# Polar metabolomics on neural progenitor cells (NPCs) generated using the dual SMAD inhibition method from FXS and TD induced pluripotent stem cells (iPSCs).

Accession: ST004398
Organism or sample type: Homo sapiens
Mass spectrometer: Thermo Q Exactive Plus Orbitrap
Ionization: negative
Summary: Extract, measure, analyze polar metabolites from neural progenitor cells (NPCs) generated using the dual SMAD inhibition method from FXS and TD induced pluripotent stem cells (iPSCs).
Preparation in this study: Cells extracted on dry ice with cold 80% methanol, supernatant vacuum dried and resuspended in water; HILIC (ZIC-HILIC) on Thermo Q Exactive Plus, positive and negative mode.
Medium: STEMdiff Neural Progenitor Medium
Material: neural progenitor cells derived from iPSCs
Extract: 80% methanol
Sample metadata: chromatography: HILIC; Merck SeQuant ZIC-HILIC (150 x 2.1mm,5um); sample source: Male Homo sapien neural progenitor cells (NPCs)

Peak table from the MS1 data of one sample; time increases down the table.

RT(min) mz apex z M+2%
4.37 223.073 6.2e5 - -
4.37 212.057 5.9e5 - -
4.37 180.077 5.7e5 - -
4.37 172.051 5.7e5 - -
4.37 146.046 5.5e5 - -
4.37 242.104 5.5e5 - -
4.37 170.046 5.3e5 - -
4.37 227.105 5.3e5 - -
4.37 230.068 5.1e5 - -
4.37 93.044 5.1e5 - -
4.37 207.088 4.9e5 - -
4.37 213.078 4.9e5 - -
4.37 267.100 4.9e5 - -
4.37 217.084 4.7e5 - -
4.37 215.068 4.6e5 - -
4.37 197.083 4.3e5 - -
4.37 192.077 4.3e5 - -
4.37 220.084 4.3e5 - -
4.37 206.068 4.2e5 - -
4.37 160.070 4.0e5 - -
4.37 175.025 3.9e5 - -
4.37 155.045 3.9e5 - -
4.37 231.100 3.9e5 - -
4.37 214.109 3.9e5 - -
4.37 168.077 3.8e5 - -
4.37 266.116 3.7e5 - -
4.37 227.068 3.6e5 - -
4.37 264.100 3.6e5 - -
4.37 194.056 3.4e5 - -
4.37 153.066 3.3e5 - -
4.37 271.095 3.2e5 - -
4.37 141.020 3.2e5 - -
4.37 259.095 3.1e5 - -
4.37 174.030 3.1e5 - -
4.37 154.025 3.0e5 - -
4.37 195.067 3.0e5 - -
4.37 238.084 3.0e5 - -
4.37 207.052 2.9e5 - -
4.37 129.045 2.9e5 - -
4.37 281.116 2.9e5 - -
4.37 222.078 2.9e5 - -
4.37 239.068 2.9e5 - -
4.37 242.068 2.7e5 - -
4.37 101.982 2.6e5 - -
4.37 162.041 2.5e5 - -
4.37 278.116 2.5e5 - -
4.37 171.030 2.5e5 - -
4.37 174.086 2.4e5 - -
4.37 254.116 2.3e5 - -
4.37 195.088 2.3e5 - -
4.37 244.120 2.3e5 - -
4.37 109.051 2.3e5 - -
4.37 296.127 2.3e5 - -
4.37 247.095 2.2e5 - -
4.37 252.090 2.1e5 1 14
4.37 134.059 2.1e5 - -
4.37 256.095 2.1e5 - -
4.37 233.068 2.1e5 - -
4.37 205.109 2.1e5 - -
4.37 153.041 2.0e5 - -
4.37 284.127 1.9e5 - -
4.37 256.120 1.9e5 - -
4.37 234.063 1.8e5 - -
4.37 108.027 1.8e5 - -
4.37 223.083 1.8e5 - -
4.37 265.085 1.8e5 - -
4.37 233.104 1.7e5 - -
4.37 243.063 1.7e5 - -
4.37 292.132 1.7e5 - -
4.37 287.126 1.5e5 - -
4.37 300.122 1.5e5 - -
4.37 309.122 1.5e5 - -
4.37 274.095 1.4e5 - -
4.37 292.096 1.4e5 - -
4.37 231.063 1.4e5 - -
4.39 106.044 5.1e5 - -
4.39 134.046 4.8e5 - -
4.39 461.194 4.0e5 - -
4.39 244.100 2.5e5 - -
4.39 110.071 2.5e5 - -
4.39 126.066 1.4e5 - -
4.39 281.099 3.4e5 - -
4.41 445.200 1.1e6 - -
4.41 322.077 1.1e6 - -
4.41 549.174 2.9e5 1 -
4.41 444.204 2.8e5 - -
4.41 219.100 2.6e5 - -
4.41 249.055 2.4e5 1 -
4.41 142.061 2.4e5 - -
4.41 241.121 2.3e5 - -
4.41 321.081 2.2e5 - -
4.41 103.998 1.7e5 - -
4.41 157.086 1.5e5 - -
4.42 548.178 1.3e5 - -
4.44 146.081 7.6e5 - -
4.46 438.218 7.7e5 - -
4.46 218.092 4.5e5 - -
4.46 73.028 3.3e5 - -
4.46 446.204 2.2e5 - -
4.46 71.012 1.6e5 - -
